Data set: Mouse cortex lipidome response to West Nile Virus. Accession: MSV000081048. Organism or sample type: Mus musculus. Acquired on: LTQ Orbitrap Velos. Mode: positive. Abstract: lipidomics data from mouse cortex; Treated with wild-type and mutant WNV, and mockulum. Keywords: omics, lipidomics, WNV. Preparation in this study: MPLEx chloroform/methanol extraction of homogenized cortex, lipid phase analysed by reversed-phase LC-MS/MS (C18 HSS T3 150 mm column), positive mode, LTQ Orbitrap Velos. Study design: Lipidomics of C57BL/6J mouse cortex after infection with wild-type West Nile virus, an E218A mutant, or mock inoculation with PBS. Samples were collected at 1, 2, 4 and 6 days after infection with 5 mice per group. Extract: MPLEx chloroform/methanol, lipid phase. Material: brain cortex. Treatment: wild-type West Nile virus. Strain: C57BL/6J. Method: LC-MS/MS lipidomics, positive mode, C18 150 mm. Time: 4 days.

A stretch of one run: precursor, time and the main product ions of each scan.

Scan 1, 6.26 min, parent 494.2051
124.9370: 8
194.9787: 6
224.9890: 35
337.0224: 42
341.0887: 2
379.2374: 2
393.0847: 100
449.1503: 3
450.2828: 2

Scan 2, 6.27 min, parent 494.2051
323.2643: 3
393.2319: 3
431.2948: 3
434.3212: 4
441.3668: 2
449.1491: 100
450.2009: 2
459.3036: 3
461.2355: 3
462.4453: 7
475.4200: 6
476.4092: 19
477.3595: 9

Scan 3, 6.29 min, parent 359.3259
138.9416: 5
172.1607: 6
185.0526: 27
186.1707: 8
193.0464: 9
200.2279: 5
202.0719: 4
210.0938: 24
211.2251: 26
213.0187: 4
224.2236: 7
225.1131: 7
237.0165: 4
239.1924: 4
257.2676: 6
265.2040: 4
283.1605: 4
293.1383: 48
294.2492: 20
295.1918: 11
311.3499: 22
315.1519: 6
323.2193: 15
324.1952: 4
330.8069: 5
341.2748: 76
342.2538: 100
343.2430: 8

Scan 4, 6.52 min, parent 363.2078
99.0810: 5
148.9848: 2
233.1794: 1
247.1448: 11
250.1884: 1
265.1349: 3
279.2043: 1
303.0113: 1
316.2922: 4
327.3443: 1
332.2101: 1
335.1425: 1
345.1446: 3
346.2540: 1
363.2091: 100

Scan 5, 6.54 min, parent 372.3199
129.0057: 22
147.0591: 7
221.1081: 25
241.1809: 7
242.0639: 18
244.2213: 10
254.1388: 8
259.2426: 16
260.2514: 83
277.2588: 9
287.0790: 25
289.1939: 8
292.6907: 8
296.1847: 86
299.1512: 7
307.2946: 8
309.2856: 63
314.2313: 49
316.2418: 9
322.3320: 10
327.0983: 99
334.1628: 91
336.2608: 15
337.1266: 14
340.0512: 28
354.1803: 100
355.1932: 56
356.1078: 96

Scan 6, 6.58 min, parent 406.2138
235.0393: 21
236.0831: 10
253.2633: 4
259.1382: 27
261.1076: 5
263.0697: 8
276.2933: 15
277.3029: 9
288.1299: 7
294.2049: 4
296.0976: 5
306.2214: 11
321.2804: 5
323.1702: 5
332.2405: 4
345.2661: 9
348.1663: 8
350.2609: 4
360.4165: 12
361.2397: 30
370.1920: 6
371.2228: 6
374.3085: 4
387.4331: 10
388.2314: 100
389.1575: 40

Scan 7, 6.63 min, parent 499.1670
260.0646: 100
261.0215: 8
262.0548: 92
379.3107: 2
439.0896: 2
441.3421: 2
454.2861: 3
463.5620: 4
464.3811: 3
481.2865: 12
482.3951: 5

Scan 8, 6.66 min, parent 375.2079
172.0549: 9
185.0827: 23
186.1447: 5
202.1404: 7
209.1588: 10
210.1071: 20
214.0157: 6
221.1492: 51
226.0842: 16
227.1396: 6
232.1694: 4
278.3127: 4
292.2566: 24
293.2588: 29
294.2851: 5
308.2732: 5
309.3228: 6
310.2896: 44
311.1765: 18
312.2300: 11
328.2452: 5
330.2538: 100
340.3787: 6
343.2017: 5
357.2624: 21
358.2202: 80

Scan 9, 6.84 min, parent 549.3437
222.9716: 6
238.1313: 38
292.2993: 7
313.3729: 8
334.2964: 7
408.3665: 9
434.2691: 14
435.3265: 7
444.3839: 7
459.3827: 7
473.4298: 11
486.2464: 15
490.7528: 14
491.3745: 16
502.3740: 9
503.3586: 11
504.3408: 21
505.2549: 10
506.1416: 8
511.0554: 9
513.2123: 23
514.1985: 14
515.7185: 6
517.4535: 31
531.2583: 100
532.3259: 54
538.2599: 9
540.9779: 29

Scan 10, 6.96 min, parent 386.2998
134.0176: 5
135.1029: 5
149.0266: 4
172.1214: 6
210.0657: 11
217.1721: 6
222.1449: 6
257.9791: 6
259.2152: 17
294.2472: 45
297.1775: 6
300.9353: 6
321.1070: 8
323.2079: 56
326.2641: 6
327.3062: 4
328.2353: 7
330.1207: 5
341.1436: 37
342.2087: 4
343.2796: 13
350.2454: 43
351.1799: 7
355.4211: 9
368.2310: 72
369.2101: 100
370.3761: 10
377.9222: 9

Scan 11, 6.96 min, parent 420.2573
111.0445: 11
121.0998: 5
129.0540: 4
143.0696: 16
154.0416: 12
171.1483: 6
180.0990: 5
184.1157: 4
206.0712: 5
208.0691: 5
215.1270: 24
220.0875: 48
222.0848: 28
233.0820: 7
235.0808: 24
249.0959: 29
250.0795: 12
259.1857: 4
262.1178: 8
263.1107: 17
267.2059: 100
291.1146: 8
307.3005: 4
352.3049: 4
384.8444: 4
385.1776: 7
402.1438: 5
402.2094: 28

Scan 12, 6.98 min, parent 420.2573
127.0366: 2
215.0551: 58
249.0583: 6
263.0856: 3
267.2559: 6
275.2467: 3
276.1560: 6
294.2008: 3
310.2321: 2
339.2582: 2
343.1865: 12
357.2549: 10
375.1696: 100
376.0794: 3
384.0657: 2
388.2614: 3
402.2101: 31
403.1994: 9
411.8033: 3

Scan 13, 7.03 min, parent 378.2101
154.0442: 3
170.0385: 2
171.1335: 5
173.1940: 5
208.0365: 10
237.2427: 4
249.0626: 7
294.1117: 6
295.0793: 95
328.2187: 5
333.2838: 2
344.1753: 3
345.2155: 3
346.1490: 21
360.1599: 19
361.1277: 100

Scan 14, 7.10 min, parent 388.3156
93.0686: 19
118.1428: 17
184.1671: 18
187.2420: 18
204.0544: 17
214.2210: 17
221.1103: 100
247.0979: 49
265.2770: 19
291.9994: 18
305.1413: 26
334.2020: 68
343.1267: 21
352.2449: 49
370.2727: 27
371.1633: 43

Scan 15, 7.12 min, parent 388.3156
162.9866: 12
172.1500: 3
179.0553: 3
184.1292: 7
185.1578: 9
213.1071: 4
223.1877: 4
233.1441: 6
242.1604: 3
247.0411: 8
253.1039: 8
257.1120: 3
278.3190: 11
285.1302: 4
296.2871: 6
301.3134: 4
325.2585: 21
327.1974: 3
334.2606: 5
342.0730: 5
343.1396: 100
345.1004: 3
349.9981: 8
352.2233: 5
353.1530: 4
356.1073: 5
370.2477: 62
371.2417: 52

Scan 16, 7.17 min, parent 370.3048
127.1582: 2
140.0630: 2
147.9976: 4
182.1628: 3
183.9742: 3
195.2319: 4
207.1646: 5
211.1758: 5
215.9433: 4
282.1983: 2
287.1317: 2
289.1858: 5
291.2083: 10
294.2364: 23
307.1993: 20
312.1661: 41
314.1442: 4
323.1780: 5
325.2085: 41
326.0039: 3
328.0944: 8
329.0581: 3
334.2196: 100
335.1389: 7
338.3365: 5
351.2977: 3
352.2462: 35
353.3156: 14

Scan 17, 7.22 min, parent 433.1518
159.0296: 2
208.9345: 5
210.8444: 9
215.1245: 7
222.9731: 6
244.9502: 8
279.0470: 21
296.2594: 6
297.1282: 5
318.9063: 9
320.9331: 100
322.8541: 53
377.0752: 67
388.2480: 5
415.2253: 25
416.2629: 16

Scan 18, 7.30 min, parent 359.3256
152.0995: 2
168.0771: 9
172.0170: 3
182.1974: 3
185.0402: 80
193.0657: 8
210.0683: 100
211.1362: 24
241.2287: 3
261.1512: 3
275.1839: 4
276.1948: 2
277.2863: 8
278.2499: 28
278.9704: 3
292.3390: 3
294.2053: 36
295.3672: 7
296.2734: 83
311.3650: 6
312.2751: 9
314.2735: 23
324.2399: 9
327.2502: 2
341.2780: 72
342.2305: 51

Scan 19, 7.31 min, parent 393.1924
154.1753: 2
171.1504: 6
215.1849: 2
216.1354: 3
222.0894: 6
240.0347: 52
275.2231: 3
292.2580: 4
293.1832: 2
337.0808: 3
345.1956: 2
357.1830: 11
358.2044: 4
375.1862: 100
376.1641: 16

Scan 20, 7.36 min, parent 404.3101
103.8903: 2
123.0810: 3
128.9533: 4
140.0257: 3
170.0953: 5
174.2260: 2
182.1536: 5
194.0923: 3
198.1551: 3
206.0727: 16
217.0005: 3
220.0875: 6
221.1091: 10
247.0971: 4
247.2224: 4
277.2167: 6
321.1729: 39
323.2318: 2
326.6866: 3
332.8480: 3
355.1553: 8
370.1933: 7
372.1822: 100
373.1867: 11
386.2036: 3
387.1924: 26

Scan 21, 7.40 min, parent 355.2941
109.0296: 4
169.1314: 4
175.1372: 4
176.1886: 4
186.0650: 4
191.0745: 12
195.1036: 4
224.0250: 8
225.2506: 11
233.1285: 13
237.0909: 6
247.2307: 7
253.0811: 11
267.0195: 67
267.7993: 4
277.1391: 4
281.3376: 11
287.0026: 6
290.1470: 11
292.2955: 26
295.1241: 7
297.1410: 18
299.2012: 6
300.1720: 8
309.3271: 16
310.1865: 9
319.2523: 5
337.2303: 100

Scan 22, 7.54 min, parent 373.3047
169.0726: 5
170.0840: 4
172.1261: 12
175.1920: 5
183.8026: 5
185.0460: 3
187.0553: 7
189.1432: 3
193.0189: 37
202.0892: 13
207.0661: 6
210.0425: 100
224.1657: 11
245.0820: 4
263.1499: 5
277.1054: 4
292.2841: 9
297.2177: 3
305.1824: 5
310.1593: 63
315.0556: 8
327.1075: 3
328.1465: 49
335.3239: 9
345.2794: 8
355.2425: 18
356.2315: 9
357.0733: 8

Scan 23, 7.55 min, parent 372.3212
129.0934: 5
129.9777: 3
147.0522: 7
147.9773: 4
151.0370: 3
228.0334: 3
241.1474: 7
242.2079: 7
245.1771: 3
253.9461: 3
259.1499: 22
260.1628: 34
269.1261: 3
291.1540: 4
294.2735: 3
295.1570: 5
296.2754: 5
309.2294: 40
314.1343: 15
324.2498: 3
327.1119: 100
334.1687: 28
336.2964: 6
340.1756: 5
344.2322: 8
354.2828: 28
355.2499: 23
356.1644: 25

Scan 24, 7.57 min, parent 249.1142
134.9533: 9
137.1746: 7
144.9937: 8
152.0205: 5
173.1021: 5
177.0550: 5
189.0545: 9
199.1994: 4
206.0823: 8
207.1712: 5
208.0102: 11
220.1385: 34
221.1250: 10
230.1714: 7
231.1503: 100
231.9166: 4

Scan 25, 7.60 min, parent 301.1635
141.8146: 53
191.0470: 83
202.7804: 38
206.0721: 84
212.0057: 44
239.7805: 41
240.2296: 100
244.9981: 54
273.9492: 48
285.1712: 37
298.8501: 40

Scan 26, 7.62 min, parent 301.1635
123.0166: 7
143.1409: 7
155.1502: 12
167.1803: 13
169.0903: 4
189.0342: 4
191.0548: 5
199.1768: 6
203.0770: 5
217.0959: 19
219.1089: 5
232.0998: 3
239.9883: 26
242.1346: 14
245.1223: 22
255.0336: 12
256.2350: 5
259.2328: 9
260.1710: 47
265.1302: 7
281.2213: 3
283.1199: 100
283.9143: 6
286.0945: 20

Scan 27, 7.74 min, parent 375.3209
156.0822: 2
158.0948: 6
171.2141: 6
188.0042: 17
202.1312: 5
204.0999: 2
221.0254: 4
223.0901: 3
233.0396: 2
233.9583: 2
247.1250: 2
249.1227: 5
270.3034: 4
278.2322: 4
294.2410: 4
312.2238: 11
317.1439: 3
319.0138: 2
325.1940: 3
330.1119: 100
331.0874: 3
340.0700: 3
343.2338: 10
347.2605: 3
357.2136: 56
358.4303: 3

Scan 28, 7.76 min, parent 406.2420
98.9367: 3
187.1147: 5
208.1462: 2
219.1287: 5
265.1969: 3
276.1481: 22
323.2537: 14
343.2330: 100
345.1838: 2
359.4391: 3
361.1407: 84
362.0039: 7
370.2099: 3
372.3171: 2
387.4205: 6
388.2610: 24
389.2126: 25
391.2261: 3

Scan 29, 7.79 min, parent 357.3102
115.0807: 3
155.1874: 2
168.2084: 5
172.0812: 64
172.9112: 2
212.1265: 21
239.1835: 25
245.1297: 9
276.2523: 13
292.2881: 4
293.2007: 3
294.2480: 79
312.2001: 100
313.1762: 2
321.3503: 5
339.3242: 36
340.2857: 7

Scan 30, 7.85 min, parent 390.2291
140.0515: 4
168.0777: 4
170.0394: 3
185.0613: 7
187.1705: 6
206.1295: 9
234.0371: 2
263.3005: 3
280.3137: 3
298.2911: 3
307.1169: 89
327.1671: 4
332.2962: 2
345.3215: 10
352.3448: 5
358.2666: 3
372.3241: 13
373.2115: 100

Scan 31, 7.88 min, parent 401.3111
161.1726: 3
201.0268: 7
219.1527: 6
231.1666: 7
255.1690: 4
259.3074: 5
271.1328: 3
273.0985: 4
279.3002: 3
281.2624: 4
290.1387: 3
291.1394: 11
301.2508: 6
314.1903: 5
320.3533: 3
324.3181: 6
328.2370: 8
337.2823: 5
343.1997: 4
355.4093: 15
356.4221: 13
365.3521: 25
369.2986: 28
380.0393: 3
383.2809: 100
384.2939: 15
385.1147: 8
401.3100: 39

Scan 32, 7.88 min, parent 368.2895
100.1347: 25
104.9194: 27
109.9701: 22
128.9530: 63
169.1733: 20
180.0995: 41
194.1132: 50
292.2255: 37
327.0768: 34
332.2191: 100
350.1041: 41
350.1617: 25

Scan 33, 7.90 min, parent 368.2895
152.1081: 7
166.0798: 11
180.1864: 8
194.1513: 14
195.1844: 10
196.1207: 9
210.2014: 8
226.0602: 12
228.1270: 5
238.2072: 7
252.1779: 10
261.2583: 5
265.8660: 5
280.0909: 6
292.2682: 42
305.1174: 42
308.1981: 22
309.2183: 20
310.2077: 37
318.3537: 6
323.1401: 56
323.9995: 10
327.1846: 7
332.2531: 44
336.3541: 7
340.1850: 10
350.2354: 100
351.2956: 49

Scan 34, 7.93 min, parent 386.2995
173.0435: 5
189.1962: 5
210.0992: 5
213.0986: 5
242.1606: 5
246.9587: 5
248.2562: 4
259.2950: 5
260.0985: 4
274.2521: 4
276.2248: 52
283.2194: 5
292.2179: 7
293.1633: 5
294.2290: 13
300.9482: 5
303.2936: 4
305.2843: 30
322.3156: 9
323.2766: 100
327.4060: 6
328.2449: 26
341.1730: 74
350.2810: 13
351.2529: 5
354.3637: 10
368.2405: 64
369.2709: 15

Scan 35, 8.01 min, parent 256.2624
111.1446: 3
125.1094: 4
154.0987: 3
159.0628: 6
183.1828: 6
196.1370: 2
203.2109: 4
210.2641: 4
220.2071: 7
221.2274: 11
228.2236: 6
238.2242: 34
239.2314: 100
240.2089: 2

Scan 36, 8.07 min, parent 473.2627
119.0854: 100
128.9525: 60
143.0167: 51
361.1483: 71
456.3491: 78
468.4066: 41

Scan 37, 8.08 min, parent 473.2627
126.0293: 5
170.1757: 11
223.1541: 10
269.2307: 7
276.2538: 5
320.1716: 10
341.8285: 7
345.0550: 6
351.2891: 6
353.0677: 6
361.0701: 6
383.3040: 6
388.4104: 15
409.3622: 12
410.3997: 17
413.1866: 7
415.3154: 18
417.1394: 10
421.3599: 9
423.2461: 7
426.1497: 12
427.4228: 25
428.3075: 39
437.4121: 5
441.4001: 11
454.3507: 19
455.2721: 100
456.3321: 57

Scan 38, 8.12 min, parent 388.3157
163.0718: 7
278.1697: 84
294.2360: 6
295.3086: 4
296.2230: 100
297.1256: 3
303.0181: 3
324.6766: 2
325.2933: 12
330.2097: 3
342.2681: 6
343.2198: 95
343.9886: 2
352.3124: 11
370.3434: 9
371.2989: 8

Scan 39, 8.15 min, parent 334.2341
194.0581: 100
220.1892: 2
234.1591: 20
270.0507: 4
271.1710: 5
289.1624: 7
316.2380: 15
317.2129: 5

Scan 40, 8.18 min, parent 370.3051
208.1292: 6
220.1301: 8
318.8424: 4
328.0811: 17
330.9264: 5
334.2342: 100

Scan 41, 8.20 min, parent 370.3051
152.1306: 4
208.0408: 5
220.1691: 4
222.1002: 3
227.1605: 4
229.0245: 3
231.0810: 2
253.9841: 4
278.1663: 3
291.1584: 3
294.2216: 31
295.2234: 3
300.0808: 3
306.2771: 3
307.2434: 24
311.0298: 2
312.2736: 15
317.3003: 8
325.1664: 60
325.9742: 7
328.1245: 12
329.2905: 3
332.2299: 4
334.2116: 100
335.2422: 6
338.2523: 9
352.2602: 31
353.1906: 25

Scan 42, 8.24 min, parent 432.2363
98.9840: 91
123.1161: 2
128.9530: 4
185.1642: 4
208.9525: 16
210.9494: 20
211.9539: 2
212.9464: 2
216.1226: 9
217.1260: 8
218.1269: 7
220.0876: 8
247.0988: 11
248.0832: 4
261.1146: 9
279.2067: 2
320.9161: 3
414.2293: 2
432.2401: 100

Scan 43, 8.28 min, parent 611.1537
355.0758: 15
356.0681: 22
461.2046: 2
499.0955: 2
555.1036: 100
593.1312: 3

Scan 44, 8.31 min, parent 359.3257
93.9384: 8
95.0486: 14
111.9801: 8
128.1256: 7
128.9533: 27
193.1218: 70
210.1489: 33
211.1321: 29
223.1322: 13
240.2317: 100
243.2111: 10
261.2213: 19
274.9123: 16
277.2145: 30
279.2314: 62
293.2101: 29
296.2587: 28
311.2197: 19
341.2096: 49
341.2592: 26
342.2248: 13

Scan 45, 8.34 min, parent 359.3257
210.1599: 15
211.0936: 4
278.2756: 4
293.2675: 5
294.2225: 10
296.3242: 36
311.2170: 5
312.3141: 2
313.1244: 6
314.2474: 100
315.1173: 4
324.2339: 2
327.2280: 3
341.2403: 25
342.1939: 20

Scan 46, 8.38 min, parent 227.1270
94.9142: 2
125.1172: 4
127.1451: 5
137.0475: 3
139.1135: 4
145.0968: 4
155.0521: 95
165.1831: 3
169.1053: 4
171.0586: 4
181.2040: 3
191.1301: 100
192.0286: 3
195.2236: 3
197.1652: 2
199.0980: 3
209.1931: 58
210.1561: 5

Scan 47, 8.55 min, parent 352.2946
93.9491: 3
94.0253: 4
97.8614: 4
128.9535: 13
134.0440: 4
165.1117: 5
175.8586: 3
179.0460: 4
180.0996: 5
194.1145: 41
212.7692: 3
222.1091: 27
222.1479: 4
224.1250: 9
225.0946: 4
234.0871: 8
238.1407: 20
270.2423: 9
282.1590: 5
293.2079: 9
316.1650: 13
317.1541: 4
334.1747: 100
334.2396: 5
336.2508: 3

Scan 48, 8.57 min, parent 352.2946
101.0723: 3
133.9703: 5
135.1334: 2
152.0852: 4
163.9613: 3
179.1214: 3
180.1211: 4
194.0964: 5
206.1814: 5
218.1805: 5
219.1581: 6
220.1572: 2
222.1653: 8
236.1761: 2
238.1726: 17
264.2430: 7
265.0694: 8
282.2784: 10
306.2001: 2
316.2942: 7
317.2299: 3
324.0186: 4
334.1617: 100
335.3102: 13

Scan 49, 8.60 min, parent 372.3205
129.1587: 7
130.0678: 14
133.9124: 5
147.0931: 7
242.1168: 7
245.7771: 5
255.9461: 11
259.1415: 30
260.1954: 26
275.9431: 5
283.2968: 8
286.9731: 15
295.3231: 9
296.2304: 7
308.1320: 8
309.1657: 42
310.2296: 5
314.0306: 8
316.6741: 5
327.1914: 100
328.2671: 8
330.1582: 8
332.1813: 5
334.2548: 85
336.2920: 18
354.2237: 30
355.2744: 37
356.1899: 50

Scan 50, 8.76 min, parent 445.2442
221.0529: 23
224.2471: 3
247.2388: 9
259.0891: 5
263.1691: 5
268.8534: 3
276.0606: 4
295.1070: 3
298.9659: 3
313.0544: 3
330.1450: 3
357.2086: 3
360.2536: 20
382.3590: 9
385.4503: 11
387.8725: 4
389.0948: 10
392.2123: 3
400.2494: 18
401.0042: 11
410.3841: 11
411.1925: 3
413.1982: 100
427.2768: 64
428.4718: 8
429.1803: 36
431.0856: 5
437.4149: 5

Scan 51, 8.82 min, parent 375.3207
155.0835: 18
172.0639: 100
180.1463: 2
184.1732: 2
198.1227: 5
202.2184: 5
221.0601: 2
227.9648: 2
233.1315: 7
270.2753: 3
273.3166: 4
275.1546: 8
276.2662: 3
277.0196: 3
278.2254: 3
289.9071: 3
291.3224: 3
292.2138: 3
312.2753: 8
315.2842: 3
330.0883: 86
330.7368: 4
339.3214: 4
342.9605: 2
343.7800: 4
347.1012: 4
357.2431: 37
358.2047: 5
